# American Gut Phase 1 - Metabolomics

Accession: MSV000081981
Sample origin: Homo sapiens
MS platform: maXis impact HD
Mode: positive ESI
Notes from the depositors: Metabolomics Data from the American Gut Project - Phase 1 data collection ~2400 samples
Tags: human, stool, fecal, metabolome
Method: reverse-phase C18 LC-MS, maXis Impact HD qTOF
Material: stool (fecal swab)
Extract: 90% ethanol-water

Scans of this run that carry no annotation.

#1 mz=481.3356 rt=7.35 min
479.3332 | 27; 285.2723 | 30; 284.2689 | 234; 283.2636 | 999; 239.2387 | 40; 221.1404 | 40; 199.1258 | 25; 177.1123 | 166; 155.0999 | 35; 146.0977 | 21; 133.0850 | 258; 117.0921 | 35; 89.0607 | 229; 85.1012 | 39

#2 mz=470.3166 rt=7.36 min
470.3172 | 58; 351.2041 | 32; 285.2714 | 32; 284.2673 | 155; 283.2632 | 999; 239.2384 | 117; 188.1059 | 44; 166.0938 | 62; 156.0746 | 26; 149.1298 | 35; 144.0773 | 30; 95.0873 | 39; 89.0598 | 104; 83.0846 | 49

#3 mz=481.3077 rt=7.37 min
481.3077 | 999; 479.3352 | 33; 470.3128 | 19; 470.2672 | 12; 284.2690 | 110; 283.2648 | 332; 239.2355 | 15; 177.1131 | 40; 155.0976 | 15; 134.0946 | 15; 133.0870 | 33; 89.0589 | 79; 87.0461 | 23; 85.1016 | 17

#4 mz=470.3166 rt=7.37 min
470.3182 | 89; 351.6974 | 58; 284.2664 | 274; 283.2639 | 999; 239.2401 | 52; 205.0955 | 71; 188.1035 | 70; 188.0719 | 59; 166.0918 | 52; 133.0851 | 80; 131.0694 | 49; 109.1035 | 61; 89.0602 | 95; 85.0990 | 60

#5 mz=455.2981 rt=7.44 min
455.2982 | 999; 335.3085 | 69; 319.2896 | 89; 293.0779 | 46; 255.1597 | 107; 228.2049 | 61; 227.2023 | 64; 202.0088 | 81; 133.0913 | 92; 98.9854 | 69

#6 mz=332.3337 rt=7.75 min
332.3315 | 999; 330.3506 | 50; 330.2540 | 76; 330.1646 | 85; 315.2206 | 79; 248.2533 | 93; 241.2635 | 67; 240.2664 | 228; 227.2032 | 123; 210.0280 | 73; 189.0576 | 126; 158.9792 | 96; 99.1158 | 76

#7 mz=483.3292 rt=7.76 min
483.3277 | 999; 481.3496 | 955; 327.9827 | 52; 242.2774 | 59; 207.2160 | 61; 175.1505 | 57; 164.1076 | 61; 147.1152 | 46; 127.1466 | 46; 113.1346 | 52; 97.1102 | 46; 96.9391 | 53; 89.0616 | 96; 83.0846 | 53

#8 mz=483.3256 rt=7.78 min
481.3544 | 999; 481.2599 | 88; 471.8020 | 54; 464.3998 | 49; 411.2033 | 48; 351.2052 | 48; 317.3217 | 60; 307.2652 | 59; 227.2045 | 49; 182.0030 | 55; 163.1521 | 54; 153.1710 | 49; 151.1477 | 54; 133.0825 | 51

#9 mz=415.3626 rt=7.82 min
415.3634 | 143; 397.3267 | 58; 310.2849 | 48; 309.2744 | 99; 274.2341 | 58; 239.2354 | 79; 205.1243 | 110; 192.1128 | 55; 191.1060 | 190; 175.0963 | 56; 152.0788 | 188; 151.0762 | 999; 151.0378 | 51; 129.0744 | 59

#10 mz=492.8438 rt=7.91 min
449.3572 | 25; 312.2990 | 143; 311.2967 | 999; 267.2670 | 37; 221.1352 | 26; 177.1117 | 86; 155.0991 | 23; 133.0851 | 134; 131.0679 | 33; 111.0761 | 26; 97.0673 | 21; 89.0599 | 210; 85.1031 | 24

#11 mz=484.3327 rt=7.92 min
482.2729 | 37; 481.3508 | 59; 313.2979 | 32; 312.2993 | 220; 311.2951 | 999; 268.2720 | 37; 267.2707 | 73; 210.1138 | 37; 144.0763 | 33; 133.0868 | 62; 109.1022 | 43; 89.0589 | 55; 85.1004 | 35; 81.0684 | 38

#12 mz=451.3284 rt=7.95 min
312.3002 | 353; 312.2675 | 63; 311.2961 | 999; 296.1797 | 39; 267.1907 | 40; 215.0646 | 39; 177.1126 | 134; 133.0847 | 238; 131.0724 | 43; 124.0804 | 42; 121.1040 | 39; 90.0630 | 50; 89.0593 | 108; 83.0862 | 47

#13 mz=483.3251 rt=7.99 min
481.3814 | 791; 481.3503 | 812; 432.2556 | 687; 422.3281 | 541; 332.2607 | 999; 251.2001 | 521; 221.1378 | 541; 214.1631 | 874; 195.8906 | 541; 183.2106 | 541; 137.1309 | 562; 117.0902 | 521; 97.0971 | 541; 83.0858 | 687

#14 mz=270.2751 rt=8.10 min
270.2771 | 999; 252.0091 | 85; 228.2341 | 52; 223.0958 | 90; 217.1988 | 59; 196.2019 | 49; 146.8896 | 54; 123.1187 | 80

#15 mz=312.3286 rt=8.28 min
312.3260 | 999; 310.3194 | 192; 295.2260 | 79; 271.2822 | 76; 271.0998 | 90; 270.1380 | 85; 268.2890 | 79; 255.2442 | 85; 241.1997 | 73; 188.1592 | 65; 181.1552 | 96; 136.0774 | 82; 117.0713 | 65; 115.0943 | 85

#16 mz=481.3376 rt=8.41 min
479.2242 | 564; 464.9881 | 666; 325.2211 | 538; 243.2091 | 871; 235.2014 | 743; 218.0335 | 999; 211.1002 | 718; 207.1696 | 513; 152.0813 | 589; 151.1135 | 564; 127.0694 | 666; 121.1035 | 692; 120.0801 | 666; 87.0449 | 666

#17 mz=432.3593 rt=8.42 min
432.3583 | 803; 415.3674 | 61; 414.3496 | 75; 213.0088 | 83; 192.1069 | 83; 191.1071 | 999; 190.0942 | 75; 189.0949 | 137; 173.0976 | 89; 165.0881 | 104; 164.0836 | 234; 152.0779 | 110; 151.0761 | 167; 98.9841 | 740

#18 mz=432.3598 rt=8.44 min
432.3583 | 999; 414.3669 | 78; 325.3081 | 71; 210.9881 | 65; 192.1103 | 232; 191.1082 | 939; 189.0905 | 68; 176.0843 | 73; 165.0866 | 103; 164.0851 | 196; 152.0835 | 206; 151.0709 | 83; 116.9946 | 62; 98.9844 | 929

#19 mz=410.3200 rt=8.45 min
410.3207 | 999; 408.3380 | 96; 274.1959 | 94; 273.1855 | 96; 206.1296 | 113; 203.1750 | 98; 191.1093 | 162; 189.0927 | 145; 152.0792 | 155; 151.0754 | 398; 150.0701 | 87; 137.0958 | 87; 121.0977 | 87; 109.0982 | 94

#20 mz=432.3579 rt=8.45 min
432.3587 | 84; 430.2925 | 44; 325.2994 | 98; 316.1263 | 44; 197.0153 | 68; 191.1072 | 250; 178.9931 | 51; 165.0917 | 50; 164.0839 | 107; 126.0528 | 56; 125.0971 | 50; 117.0586 | 56; 113.0943 | 47; 98.9842 | 999

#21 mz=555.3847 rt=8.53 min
555.3858 | 999; 553.4421 | 44; 553.3530 | 28; 552.5364 | 38; 465.3773 | 30; 313.2990 | 28; 233.1760 | 43; 227.2008 | 59; 175.1376 | 46; 137.1107 | 35; 117.0917 | 52; 117.0534 | 29; 87.0424 | 43; 86.0584 | 36

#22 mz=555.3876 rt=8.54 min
555.3896 | 999; 553.4456 | 56; 313.2863 | 55; 233.1697 | 49; 211.9417 | 53; 177.1137 | 63; 173.1596 | 66; 161.1303 | 51; 160.1253 | 62; 133.1004 | 53; 121.1090 | 56; 118.0944 | 45; 117.0920 | 73; 87.0443 | 86

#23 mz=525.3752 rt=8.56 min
525.3772 | 999; 523.4086 | 55; 523.2854 | 119; 476.4214 | 60; 345.3516 | 75; 337.3137 | 53; 313.3033 | 66; 285.2672 | 66; 249.2537 | 55; 241.1009 | 53; 161.1411 | 90; 137.1340 | 62; 133.0893 | 64; 109.0998 | 95

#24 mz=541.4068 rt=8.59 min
541.4081 | 999; 539.4281 | 78; 538.5290 | 42; 312.3061 | 40; 312.2754 | 47; 311.2972 | 53; 287.0102 | 40; 283.2762 | 82; 282.2831 | 41; 233.1739 | 83; 227.2052 | 72; 184.1717 | 44; 99.0854 | 41; 87.0449 | 161

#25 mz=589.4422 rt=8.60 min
587.4119 | 266; 586.4146 | 176; 586.0402 | 462; 339.3267 | 146; 292.2151 | 137; 233.1801 | 327; 228.2016 | 160; 227.1995 | 577; 175.1341 | 602; 174.1528 | 210; 173.1545 | 238; 117.0897 | 999; 115.1126 | 932; 87.0430 | 218

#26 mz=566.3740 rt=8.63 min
566.3718 | 999; 563.5338 | 147; 327.3385 | 129; 311.2907 | 245; 310.3123 | 272; 285.8543 | 156; 284.2996 | 129; 283.2661 | 209; 282.2819 | 296; 281.2969 | 170; 233.1762 | 144; 228.2020 | 135; 227.2033 | 464; 117.0971 | 132

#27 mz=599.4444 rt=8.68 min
599.4450 | 302; 597.4343 | 999; 214.1538 | 21; 173.1551 | 42; 117.0901 | 41; 115.1126 | 50; 81.0309 | 30

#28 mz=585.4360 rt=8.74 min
585.4335 | 999; 583.4642 | 94; 558.0179 | 95; 523.4526 | 54; 283.2650 | 57; 249.2599 | 50; 233.1767 | 119; 175.0946 | 56; 173.1568 | 62; 117.0894 | 154; 117.0555 | 94; 115.1112 | 97; 101.0586 | 68; 89.0580 | 94

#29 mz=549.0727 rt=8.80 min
349.2673 | 130; 311.2997 | 109; 282.2852 | 143; 262.1949 | 87; 233.1729 | 319; 176.1290 | 85; 175.1335 | 747; 171.1403 | 203; 166.1299 | 145; 146.1125 | 181; 133.0849 | 94; 118.0922 | 87; 117.0907 | 999; 99.0801 | 130

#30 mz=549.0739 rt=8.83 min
547.3810 | 59; 483.3584 | 66; 311.2978 | 107; 234.1834 | 111; 233.1745 | 269; 224.1749 | 47; 204.1427 | 48; 176.1396 | 153; 175.1341 | 771; 157.1184 | 80; 146.1111 | 181; 117.0921 | 999; 115.0753 | 202; 108.0855 | 70

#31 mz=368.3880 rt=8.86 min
368.3865 | 999; 366.0840 | 27; 365.4022 | 27; 349.3133 | 62; 348.2234 | 32; 336.2574 | 31; 296.2851 | 32; 256.2647 | 28; 228.2342 | 41; 205.0882 | 41; 200.2011 | 47; 183.1801 | 36; 173.1721 | 34; 165.1181 | 49

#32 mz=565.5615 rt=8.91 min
565.5640 | 594; 563.5162 | 139; 563.3436 | 203; 562.3329 | 356; 342.7114 | 122; 328.3263 | 125; 327.3418 | 110; 311.2978 | 119; 310.3091 | 756; 283.2773 | 232; 282.2807 | 999; 281.2921 | 220; 264.2743 | 110; 117.0897 | 226

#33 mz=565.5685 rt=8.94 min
565.5634 | 794; 563.4882 | 183; 394.3771 | 150; 327.3309 | 248; 312.3185 | 156; 311.3073 | 319; 310.3130 | 999; 300.3141 | 199; 299.3071 | 229; 283.2832 | 268; 282.2792 | 980; 281.2969 | 390; 175.1331 | 339; 87.0433 | 147

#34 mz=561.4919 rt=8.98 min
561.4901 | 261; 559.4671 | 109; 559.3817 | 406; 311.3181 | 118; 310.3134 | 999; 309.3229 | 178; 299.3066 | 92; 283.2603 | 145; 282.2817 | 866; 281.3002 | 100; 280.2310 | 150; 279.2334 | 875; 124.0872 | 152; 117.0899 | 180

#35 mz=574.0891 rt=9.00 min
572.0312 | 431; 571.4170 | 598; 563.3682 | 194; 352.2509 | 166; 291.2153 | 299; 233.1763 | 540; 215.1421 | 265; 186.1267 | 482; 175.1334 | 999; 146.1177 | 214; 118.0936 | 258; 117.0926 | 989; 101.0946 | 184; 81.0306 | 269

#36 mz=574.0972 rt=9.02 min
571.4191 | 366; 291.2139 | 97; 244.1635 | 97; 233.1757 | 182; 227.1990 | 92; 215.1454 | 172; 186.1276 | 191; 175.1335 | 618; 117.0912 | 999; 108.0829 | 130; 101.0975 | 123; 101.0586 | 101; 87.0467 | 118; 81.0308 | 161

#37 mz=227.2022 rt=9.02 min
227.2016 | 999; 213.0122 | 78; 211.0393 | 66; 184.2127 | 71; 127.1128 | 80; 97.1008 | 78

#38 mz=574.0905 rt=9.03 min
572.4213 | 229; 572.0362 | 161; 571.4194 | 290; 571.3701 | 194; 487.3204 | 148; 273.1808 | 178; 233.1787 | 293; 215.1413 | 296; 186.1263 | 352; 175.1328 | 678; 117.0908 | 999; 115.0748 | 232; 101.0951 | 359; 81.0306 | 199

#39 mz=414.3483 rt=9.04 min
414.3483 | 999; 395.3793 | 72; 229.1922 | 55; 219.1443 | 57; 205.1234 | 55; 191.1065 | 169; 177.0919 | 109; 175.1501 | 60; 151.0755 | 680; 151.0347 | 60; 150.0709 | 85; 138.0641 | 47; 133.0697 | 60; 121.0672 | 50

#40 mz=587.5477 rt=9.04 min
587.5526 | 999; 585.4733 | 252; 566.5541 | 78; 558.0168 | 193; 475.9965 | 136; 331.3345 | 60; 311.2893 | 81; 247.8295 | 63; 233.1731 | 166; 227.1995 | 138; 186.1219 | 87; 117.0916 | 63; 115.1164 | 57; 87.0409 | 93

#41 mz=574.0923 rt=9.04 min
572.4205 | 229; 572.0321 | 225; 571.4214 | 486; 389.2459 | 119; 349.2526 | 201; 244.1648 | 207; 233.1805 | 151; 215.1461 | 219; 186.1227 | 185; 175.1333 | 655; 157.1037 | 177; 117.0907 | 999; 115.0741 | 181; 81.0304 | 318

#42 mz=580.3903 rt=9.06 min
577.4095 | 474; 559.4714 | 500; 353.2523 | 364; 349.2551 | 440; 312.2922 | 415; 295.2213 | 398; 282.2819 | 999; 255.2328 | 457; 244.1697 | 592; 215.1437 | 440; 186.1223 | 686; 175.1342 | 872; 117.0897 | 983; 101.0602 | 432

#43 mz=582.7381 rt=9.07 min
580.8956 | 671; 580.5492 | 138; 580.3920 | 999; 562.5242 | 99; 558.0170 | 208; 331.9544 | 111; 312.2782 | 97; 282.2852 | 121; 266.2821 | 125; 233.1707 | 174; 215.1460 | 280; 175.1389 | 159; 161.0824 | 111; 117.0895 | 335

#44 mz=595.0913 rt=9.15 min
372.2425 | 120; 371.2393 | 198; 328.3463 | 120; 311.2898 | 295; 310.3198 | 129; 291.2126 | 163; 233.1802 | 278; 187.1292 | 103; 186.1232 | 249; 175.1369 | 326; 117.0917 | 999; 99.0823 | 115; 87.0466 | 106; 81.0297 | 258

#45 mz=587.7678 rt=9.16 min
586.0455 | 728; 585.4628 | 174; 584.4687 | 247; 558.0204 | 492; 426.3066 | 130; 352.2555 | 245; 233.1766 | 624; 175.1319 | 843; 173.1158 | 151; 166.1351 | 219; 146.1130 | 156; 117.0909 | 999; 101.0926 | 135; 87.0442 | 172

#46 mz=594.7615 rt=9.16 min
312.3278 | 156; 311.3013 | 452; 310.3129 | 542; 291.2141 | 249; 255.1585 | 153; 244.1684 | 175; 233.1771 | 389; 215.1430 | 159; 175.1317 | 493; 118.0935 | 161; 117.0907 | 999; 117.0702 | 167; 87.0432 | 260; 81.0319 | 268

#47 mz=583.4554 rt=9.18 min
583.4562 | 608; 581.4376 | 999; 581.2870 | 29; 558.0226 | 53; 283.2610 | 33; 282.2835 | 22; 263.2376 | 25; 233.1793 | 27; 204.1580 | 27; 117.0914 | 90

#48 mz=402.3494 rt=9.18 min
402.3493 | 999; 400.3161 | 50; 206.1274 | 40; 192.1198 | 37; 191.0968 | 40; 177.0920 | 266; 160.0839 | 47; 150.0637 | 47; 149.0917 | 35; 138.0696 | 82; 137.0578 | 246; 136.0525 | 208; 124.0508 | 118; 86.1031 | 37

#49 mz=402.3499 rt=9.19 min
402.3501 | 999; 400.3974 | 95; 400.3585 | 77; 279.0764 | 74; 192.1059 | 48; 177.0917 | 294; 169.0828 | 38; 150.0655 | 60; 149.0583 | 87; 138.0660 | 209; 137.0589 | 404; 136.0493 | 124; 135.9053 | 59; 97.0983 | 38

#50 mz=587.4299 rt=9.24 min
584.4434 | 185; 559.0091 | 96; 349.2482 | 75; 233.1746 | 304; 204.1511 | 129; 175.1349 | 592; 146.1122 | 206; 137.1036 | 91; 135.1018 | 91; 117.0923 | 999; 115.0748 | 174; 108.0882 | 146; 99.0816 | 78; 87.0449 | 142

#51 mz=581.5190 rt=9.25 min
579.2527 | 341; 299.3064 | 277; 299.2580 | 699; 283.2724 | 631; 281.2499 | 999; 279.2338 | 422; 265.2576 | 272; 263.2379 | 713; 245.2287 | 454; 169.1256 | 277; 139.1420 | 263; 139.1139 | 563; 115.0745 | 277; 97.1008 | 368

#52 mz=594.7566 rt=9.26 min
310.3151 | 184; 291.2213 | 153; 259.8483 | 132; 233.1730 | 218; 215.1435 | 216; 186.1277 | 469; 176.1351 | 101; 175.1335 | 854; 118.0940 | 122; 117.0920 | 999; 108.0842 | 142; 99.0796 | 297; 87.0451 | 272; 81.0307 | 111

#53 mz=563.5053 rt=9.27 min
561.3226 | 293; 560.3801 | 58; 515.3232 | 52; 328.3399 | 63; 327.3453 | 173; 311.3173 | 192; 310.3122 | 863; 309.3226 | 72; 299.3064 | 144; 283.2841 | 115; 282.2788 | 999; 281.2935 | 152; 263.2359 | 48; 88.0522 | 37

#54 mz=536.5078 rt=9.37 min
518.4905 | 519; 299.3075 | 162; 299.0564 | 140; 283.2835 | 386; 282.2791 | 999; 254.2520 | 198; 237.2404 | 110; 236.2371 | 675; 198.9051 | 201; 136.0380 | 104; 135.0788 | 114; 133.0887 | 120; 88.0483 | 104; 87.0429 | 321

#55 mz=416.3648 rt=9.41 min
416.3638 | 999; 205.1229 | 76; 192.1094 | 20; 191.1078 | 166; 178.0926 | 26; 177.0930 | 125; 176.0864 | 27; 163.0749 | 32; 152.0815 | 128; 151.0755 | 964; 150.0673 | 143; 149.0952 | 20; 123.0802 | 38; 122.0747 | 33

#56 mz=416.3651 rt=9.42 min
416.3654 | 999; 206.1252 | 13; 205.1218 | 57; 192.1107 | 22; 191.1072 | 154; 177.0921 | 64; 165.0909 | 17; 152.0803 | 76; 151.0757 | 589; 150.0678 | 87; 135.0818 | 15; 123.0808 | 31; 122.0731 | 16

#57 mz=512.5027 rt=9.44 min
512.5087 | 870; 510.4023 | 109; 495.4977 | 336; 495.4576 | 85; 494.4937 | 999; 476.4779 | 80; 431.3562 | 68; 270.2812 | 241; 256.2619 | 93; 252.2677 | 112; 242.2467 | 243; 240.2672 | 129; 176.9645 | 64; 157.1216 | 65

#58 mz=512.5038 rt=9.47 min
512.5074 | 999; 495.5008 | 404; 494.4933 | 736; 288.2954 | 152; 271.2840 | 104; 270.2813 | 300; 266.2931 | 57; 264.2717 | 61; 257.2673 | 82; 256.2657 | 89; 252.2732 | 120; 242.2533 | 56; 98.9863 | 88; 95.0888 | 89

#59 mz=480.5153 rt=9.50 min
480.5172 | 999; 463.4232 | 31; 296.2486 | 38; 268.1678 | 32; 256.2642 | 43; 255.2795 | 32; 203.1252 | 31; 193.1429 | 29; 184.1085 | 33; 116.9929 | 32; 114.1288 | 29; 99.0784 | 29; 98.9862 | 143; 87.0428 | 65

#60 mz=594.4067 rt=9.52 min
594.4036 | 999; 592.4128 | 81; 591.9243 | 78; 591.3745 | 89; 327.3401 | 53; 313.2896 | 63; 311.3090 | 55; 310.3125 | 192; 299.2599 | 134; 228.2024 | 71; 227.2018 | 137; 209.1140 | 53; 132.0970 | 70; 131.0661 | 60

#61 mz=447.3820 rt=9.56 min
447.3867 | 999; 445.2412 | 459; 431.4030 | 136; 430.3689 | 103; 429.3686 | 210; 399.2374 | 179; 191.1106 | 98; 177.0933 | 120; 166.0909 | 249; 165.0928 | 813; 164.0784 | 93; 163.0772 | 423; 137.1370 | 141; 135.0823 | 117

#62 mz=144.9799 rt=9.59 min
144.9834 | 436; 131.9611 | 105; 121.9659 | 999; 104.0460 | 82

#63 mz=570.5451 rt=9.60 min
570.5417 | 999; 568.5674 | 95; 568.4357 | 85; 568.4003 | 131; 567.2853 | 85; 553.5482 | 356; 552.5376 | 632; 552.5004 | 193; 535.5372 | 79; 534.5376 | 85; 296.3023 | 79; 284.2909 | 224; 240.2707 | 91; 133.1064 | 79

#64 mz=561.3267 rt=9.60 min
561.3337 | 989; 559.5122 | 288; 559.3846 | 999; 545.5209 | 223; 544.5086 | 139; 516.3431 | 149; 310.3156 | 144; 299.3136 | 134; 282.2791 | 334; 281.2931 | 111; 262.2515 | 301; 135.1261 | 106; 124.0875 | 347; 123.0845 | 104

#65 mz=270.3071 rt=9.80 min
255.1046 | 387; 225.0889 | 449; 213.0375 | 999; 170.0917 | 530; 139.1062 | 591; 85.1018 | 571

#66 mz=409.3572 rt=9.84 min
409.3626 | 999; 407.3395 | 97; 407.1819 | 148; 394.3368 | 141; 351.2466 | 80; 327.2307 | 80; 310.2360 | 97; 289.2472 | 94; 227.1572 | 94; 199.1192 | 74; 187.1260 | 329; 186.1163 | 188; 172.1011 | 154; 121.0977 | 114

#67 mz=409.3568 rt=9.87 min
409.3574 | 999; 405.9829 | 60; 349.2265 | 69; 213.1587 | 57; 213.1402 | 62; 199.1309 | 72; 198.0988 | 65; 187.1233 | 172; 185.1136 | 113; 178.1646 | 86; 173.1041 | 115; 171.0990 | 105; 149.1316 | 86; 133.0988 | 65

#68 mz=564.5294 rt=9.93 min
562.3215 | 662; 561.3281 | 999; 547.5242 | 298; 546.5255 | 765; 515.3287 | 176; 327.3428 | 152; 310.3071 | 507; 299.3060 | 140; 282.2776 | 595; 266.2844 | 149; 265.2708 | 334; 264.2668 | 896; 252.2630 | 140; 84.0919 | 140

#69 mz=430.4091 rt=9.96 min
430.4064 | 999; 428.3101 | 241; 428.2410 | 113; 397.3735 | 113; 193.0826 | 107; 175.1503 | 137; 165.0934 | 199; 161.1353 | 128; 148.1185 | 101; 147.1239 | 98; 139.0373 | 95; 131.0715 | 83; 109.1002 | 175; 98.9836 | 131

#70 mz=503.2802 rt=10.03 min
503.2830 | 999; 501.4026 | 51; 501.3224 | 128; 500.4530 | 57; 442.2134 | 80; 439.2294 | 49; 421.4381 | 51; 335.0866 | 60; 311.2945 | 57; 301.0051 | 53; 255.2222 | 53; 227.1787 | 49; 126.1352 | 62; 97.1027 | 46

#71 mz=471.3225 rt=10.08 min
469.3526 | 837; 469.3246 | 999; 410.2876 | 594; 342.6982 | 540; 231.2146 | 540; 147.1202 | 621; 89.0555 | 540

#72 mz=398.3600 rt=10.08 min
398.3602 | 999; 334.9727 | 210; 332.6829 | 320; 327.2006 | 360; 322.0959 | 190; 259.1788 | 350; 224.2019 | 350; 221.1499 | 280; 200.1217 | 280; 199.1311 | 430; 187.1246 | 500; 186.1237 | 220; 173.1084 | 420; 133.1037 | 290

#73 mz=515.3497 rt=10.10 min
513.4410 | 550; 513.3996 | 883; 512.5150 | 400; 507.9059 | 316; 412.2725 | 483; 281.3002 | 550; 257.2720 | 416; 246.8061 | 450; 228.0459 | 599; 180.1382 | 300; 125.1175 | 333; 98.9818 | 999; 89.0630 | 566; 84.0450 | 899

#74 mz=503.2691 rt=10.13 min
501.4720 | 730; 501.3371 | 999; 485.3582 | 295; 482.9977 | 448; 459.0180 | 282; 458.2716 | 282; 457.2830 | 576; 399.2473 | 230; 303.1323 | 346; 241.1032 | 218

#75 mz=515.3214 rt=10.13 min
515.3154 | 999; 513.3936 | 613; 512.5234 | 462; 495.8302 | 219; 487.3980 | 212; 469.3045 | 166; 418.4649 | 151; 406.6767 | 189; 283.2609 | 159; 247.2315 | 197; 237.0541 | 242; 220.8095 | 166; 170.1518 | 197; 147.0396 | 333

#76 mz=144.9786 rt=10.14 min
131.9627 | 157; 121.9664 | 999

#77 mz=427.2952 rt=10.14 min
427.2999 | 999; 425.3689 | 43; 425.3217 | 43; 425.2920 | 43; 407.3354 | 38; 391.2445 | 72; 381.2989 | 52; 351.2873 | 36; 317.9984 | 43; 254.1196 | 54; 190.9743 | 77; 127.1138 | 83; 121.0276 | 59; 85.1003 | 50

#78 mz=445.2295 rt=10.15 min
443.3342 | 999; 443.2991 | 803; 443.1989 | 131; 442.4320 | 139; 400.2323 | 153; 399.2272 | 416; 381.2050 | 270; 341.2000 | 277; 308.2625 | 117; 198.8268 | 226; 145.0800 | 175; 143.0670 | 219; 130.9178 | 255; 83.0860 | 401

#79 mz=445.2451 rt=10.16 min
445.2428 | 999; 443.3002 | 351; 442.7776 | 81; 400.2552 | 112; 399.2374 | 134; 371.2279 | 41; 355.2538 | 60; 341.1907 | 60; 299.1440 | 55; 284.2144 | 57; 149.0016 | 55; 107.9741 | 127

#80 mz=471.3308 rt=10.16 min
471.3280 | 999; 469.8043 | 49; 469.3994 | 43; 469.3061 | 34; 469.2539 | 42; 452.3286 | 59; 349.1005 | 62; 331.1968 | 47; 236.9438 | 47; 235.0076 | 57; 203.1090 | 43; 153.1624 | 62; 145.0892 | 68; 97.1035 | 36

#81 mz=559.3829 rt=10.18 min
559.3815 | 999; 557.3556 | 71; 556.5284 | 44; 556.3675 | 55; 515.3141 | 135; 515.2713 | 49; 511.3525 | 51; 477.0092 | 36; 457.2719 | 62; 397.2835 | 35; 215.1163 | 38; 147.0794 | 36; 124.0926 | 63; 87.0433 | 285

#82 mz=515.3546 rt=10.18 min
515.3547 | 999; 513.4694 | 28; 513.3836 | 173; 512.5117 | 34; 512.4095 | 38; 495.3681 | 28; 470.4308 | 29; 469.3136 | 36; 421.2695 | 26; 327.2061 | 38; 307.8030 | 26; 298.9061 | 46; 133.0237 | 107; 98.9840 | 42

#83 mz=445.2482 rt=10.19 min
443.3366 | 999; 443.2567 | 115; 442.9959 | 316; 399.2408 | 891; 382.2561 | 259; 341.1860 | 381; 308.3221 | 331; 283.2286 | 194; 216.1709 | 180; 215.1268 | 129; 207.1931 | 129; 149.0953 | 165; 130.9261 | 172; 121.0710 | 259

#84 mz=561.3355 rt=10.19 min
559.5148 | 294; 559.3790 | 999; 559.2293 | 107; 558.8995 | 186; 523.3986 | 116; 516.3184 | 125; 515.3174 | 88; 310.3138 | 79; 282.2713 | 57; 262.2558 | 68; 250.2765 | 57; 139.0729 | 59; 133.0978 | 63; 124.0875 | 109

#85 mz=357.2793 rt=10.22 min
357.2762 | 999; 355.2560 | 99; 355.1935 | 71; 339.2692 | 85; 337.1439 | 64; 310.3092 | 64; 245.1908 | 71; 229.2030 | 83; 161.1356 | 92; 150.1348 | 76; 133.0921 | 96; 121.1043 | 142; 109.1045 | 62; 107.0871 | 119

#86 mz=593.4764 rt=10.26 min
593.4739 | 999; 591.3747 | 131; 574.5549 | 33; 574.5104 | 29; 537.2805 | 29; 473.2984 | 31; 331.1994 | 26; 310.3088 | 59; 283.2618 | 26; 244.1732 | 32; 243.1210 | 29; 115.9621 | 36; 101.0558 | 32; 87.0462 | 65

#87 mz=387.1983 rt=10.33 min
387.1982 | 999; 385.2614 | 250; 384.9834 | 40; 383.2867 | 38; 371.2381 | 55; 342.1992 | 30; 341.2292 | 40; 341.1993 | 52; 283.2496 | 41; 265.1497 | 37; 151.0350 | 30

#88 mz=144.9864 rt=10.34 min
144.9829 | 318; 131.9612 | 114; 122.9687 | 44; 122.1477 | 23; 121.9665 | 999

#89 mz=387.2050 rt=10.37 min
387.1992 | 999; 385.4077 | 85; 385.3568 | 70; 385.3065 | 76; 385.2594 | 238; 385.2092 | 51; 385.1795 | 40; 341.1959 | 197; 325.1014 | 51; 267.1626 | 40; 229.7841 | 70; 187.0272 | 66; 134.0946 | 59

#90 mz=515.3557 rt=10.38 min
515.3557 | 999; 513.5024 | 56; 513.4109 | 41; 513.3362 | 41; 513.3015 | 35; 512.3962 | 38; 466.9596 | 53; 428.2730 | 35; 412.1422 | 44; 411.2690 | 36; 277.2336 | 35; 207.0792 | 58; 176.1367 | 38; 98.9848 | 31

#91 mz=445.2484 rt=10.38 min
443.4927 | 210; 443.3313 | 999; 443.2979 | 802; 404.2749 | 263; 400.2246 | 302; 399.2328 | 960; 361.6869 | 342; 360.1926 | 289; 341.1969 | 447; 295.1958 | 473; 219.0517 | 591; 184.1016 | 328; 113.1335 | 250
